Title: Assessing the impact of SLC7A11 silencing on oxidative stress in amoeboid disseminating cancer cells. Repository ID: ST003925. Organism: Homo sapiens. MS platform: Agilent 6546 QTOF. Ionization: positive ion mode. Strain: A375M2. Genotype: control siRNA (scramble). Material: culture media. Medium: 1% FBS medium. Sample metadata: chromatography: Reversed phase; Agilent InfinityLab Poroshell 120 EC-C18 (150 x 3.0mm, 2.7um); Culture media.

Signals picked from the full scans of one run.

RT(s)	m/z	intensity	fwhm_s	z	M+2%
577	275.104	4.6e5	7	1	5
577	133.030	1.0e5	7	1	5
577	297.085	9.0e4	7	1	7
577	227.101	4.3e4	7	1	-
578	362.238	1.2e5	6	1	-
578	311.155	6.9e4	5	1	6
578	240.121	5.8e4	5	1	-
579	289.173	4.1e4	7	1	-
585	491.122	6.6e4	10	1	12
585	174.184	5.0e4	5	1	-
586	246.168	1.3e5	6	1	2
586	481.258	8.6e4	5	1	6
586	158.959	6.0e4	30	-	-
588	299.065	5.8e4	5	1	6
590	335.103	6.3e4	8	1	7
592	118.919	7.5e4	30	-	-
593	176.970	4.9e4	29	-	-
596	525.284	7.4e4	6	1	-
598	491.122	1.3e5	10	1	12
599	175.033	6.4e4	10	1	-
601	481.208	3.1e5	6	1	7
601	503.189	5.2e4	6	1	-
601	160.041	4.7e4	6	1	-
603	181.096	1.6e6	6	1	1
603	229.099	1.2e6	6	1	5
603	297.086	1.1e6	6	1	5
603	275.104	3.5e5	6	1	5
603	133.031	8.6e4	6	1	-
603	105.032	5.5e4	6	1	-
604	319.067	1.3e5	8	1	5
604	489.013	4.4e4	6	1	-
605	569.310	5.5e4	5	1	-
607	475.322	8.6e4	5	1	5
607	879.351	4.5e4	6	2	-
608	211.143	1.5e7	7	1	1
608	257.148	2.2e6	7	1	2
608	143.080	1.3e6	7	1	1
608	301.111	6.4e5	5	1	2
608	279.129	3.0e5	7	1	-
608	101.070	1.5e5	7	1	-
608	115.085	1.3e5	7	1	-
608	551.234	1.1e5	5	1	7
608	471.057	1.1e5	6	1	4
608	112.111	7.1e4	7	1	-
608	579.233	7.0e4	4	1	-
608	183.148	6.4e4	7	1	-
608	835.369	6.3e4	4	1	18
608	295.094	5.8e4	7	1	-
608	557.247	5.0e4	5	1	11
608	727.197	4.6e4	5	1	-
608	851.338	4.6e4	5	1	25
608	220.933	4.4e4	10	-	-
608	573.215	4.3e4	5	1	-
608	535.259	4.2e4	5	1	22
608	807.374	4.1e4	5	1	12
608	829.356	4.0e4	5	1	-
608	125.070	3.8e4	7	-	-
609	229.153	1.3e5	7	1	-
609	318.140	1.1e5	6	1	-
609	169.132	4.3e4	7	1	-
609	158.116	3.8e4	7	-	-
610	211.315	4.4e4	7	-	-
612	575.125	1.1e6	8	1	16
612	597.107	2.1e5	8	1	19
612	416.091	9.6e4	8	1	11
612	761.187	6.2e4	6	1	20
612	491.122	5.2e4	9	1	11
613	160.041	2.2e5	6	1	5
613	335.103	2.0e5	7	1	6
613	241.029	1.1e5	6	1	11
613	114.036	9.7e4	6	1	6
613	217.062	5.4e4	7	1	-
613	120.010	5.0e4	6	-	-
613	203.080	4.2e4	6	1	-
613	122.026	3.9e4	6	-	-
614	390.156	9.2e4	5	1	-
614	202.082	8.1e4	4	-	-
614	613.335	4.2e4	6	1	-
615	180.100	7.6e4	5	1	-
617	211.143	1.4e7	7	1	1
617	257.147	2.0e6	7	1	-
617	169.096	1.8e6	7	1	1
617	155.080	1.1e6	7	1	1
617	127.085	1.4e5	7	1	-
617	229.153	1.2e5	7	1	-
617	112.111	5.7e4	7	-	-
618	126.054	1.1e6	7	1	1
618	301.111	3.0e5	5	1	2
618	279.129	2.6e5	7	-	-
618	113.070	1.3e5	6	1	-
618	471.056	1.0e5	7	1	5
618	551.234	6.0e4	5	1	-
618	295.094	5.5e4	7	-	-
618	158.116	5.0e4	7	1	-
618	141.101	4.3e4	7	1	-
618	727.197	4.0e4	5	1	-
620	481.208	1.0e5	5	1	7
620	368.118	8.7e4	7	1	3
621	657.361	4.8e4	5	1	-
622	130.064	4.7e4	7	1	-
623	475.322	3.1e5	7	1	5
623	346.137	7.9e4	9	1	5
624	214.916	1.4e5	34	-	-
624	158.959	5.8e4	25	-	-
624	176.970	5.1e4	24	-	-
624	390.879	4.3e4	31	-	-
625	196.906	1.1e5	26	1	-
625	118.919	7.4e4	25	-	-
626	588.405	4.1e4	6	1	-
633	120.054	1.0e5	8	1	-
634	175.033	8.8e4	13	1	-
634	321.059	4.6e4	11	-	-
636	366.959	3.8e4	13	-	-
639	816.029	4.9e4	5	1	-
639	816.430	4.2e4	5	-	-
640	816.229	5.1e4	5	1	-
642	230.046	5.9e4	14	1	-
643	372.119	5.1e5	14	1	6
643	348.113	5.9e4	7	1	-
644	197.007	6.1e4	13	1	-
645	355.061	1.6e6	7	1	5
645	273.088	1.0e5	10	-	-
645	377.042	8.2e4	10	1	9
645	261.019	7.0e4	8	1	6
645	274.095	5.6e4	9	1	-
646	211.142	1.2e7	7	1	1
646	169.096	1.5e6	6	1	1
646	257.147	1.0e6	6	1	2
646	155.080	9.3e5	6	1	1
646	126.054	8.9e5	6	1	1
646	127.085	1.0e5	6	1	-
646	113.070	9.8e4	6	1	-
646	471.056	5.4e4	8	1	-
646	229.153	5.3e4	6	1	-
646	112.111	4.3e4	6	-	-
647	279.129	9.6e5	8	1	2
647	318.139	4.6e4	6	1	-
647	301.111	4.2e4	9	1	-
651	394.101	5.3e5	5	1	6
651	326.114	1.5e5	15	1	-
651	260.183	4.2e4	4	-	-
652	515.165	1.3e5	5	1	9
652	537.146	5.5e4	5	1	-
657	211.142	6.7e6	7	1	1
657	257.147	2.6e5	7	1	2
657	115.085	5.6e4	7	-	-
658	143.080	4.8e5	7	1	-
658	155.080	1.6e5	7	-	-
658	101.070	6.5e4	7	-	-
658	301.110	5.7e4	5	1	-
662	515.164	8.4e4	6	-	-
673	309.123	3.5e6	10	1	4
673	353.112	8.5e5	11	1	6
673	174.056	8.2e5	11	1	5
673	128.051	4.5e5	11	1	-
673	160.041	4.3e5	11	1	5
673	335.102	3.5e5	11	1	6
673	375.094	3.2e5	10	-	-
673	177.100	2.6e5	11	1	-
673	114.035	1.3e5	10	1	6
673	217.061	1.2e5	11	1	-
673	683.210	1.2e5	9	1	17
673	727.198	7.0e4	9	1	20
673	333.102	6.4e4	10	-	-
673	347.078	5.5e4	10	1	-
673	191.082	4.9e4	11	-	-
673	164.051	4.8e4	10	1	-
673	113.028	4.7e4	11	-	-
673	254.131	4.6e4	10	-	-
673	705.216	4.1e4	5	1	17
673	275.135	4.0e4	11	-	-
674	263.118	2.0e5	11	-	-
674	136.074	1.0e5	11	-	-
674	100.038	7.6e4	11	1	-
676	253.128	2.7e5	10	-	-
677	331.105	1.3e6	10	1	-
677	639.220	2.0e5	9	1	16
678	376.097	5.7e4	12	-	-
678	617.238	4.1e4	9	-	-
680	188.068	1.4e5	5	-	-
680	284.135	7.3e4	5	1	-
681	330.140	5.6e4	5	-	-
694	188.068	8.4e4	6	1	-
694	118.064	7.7e4	7	-	-
694	291.130	7.1e4	7	1	-
694	284.136	7.0e4	6	1	-
694	330.141	3.9e4	5	-	-
695	245.125	9.8e5	6	1	2
695	119.071	2.3e5	6	1	-
723	245.125	3.8e6	7	1	2
723	119.071	9.5e5	7	1	-
723	313.111	4.3e5	6	1	3
723	118.063	2.7e5	7	-	-
723	291.129	2.0e5	7	1	-
723	103.052	6.7e4	7	-	-
723	126.053	5.7e4	7	-	-
723	130.063	5.7e4	7	-	-
723	104.048	5.5e4	7	-	-
723	146.094	5.2e4	7	-	-
773	385.140	5.3e4	6	1	-
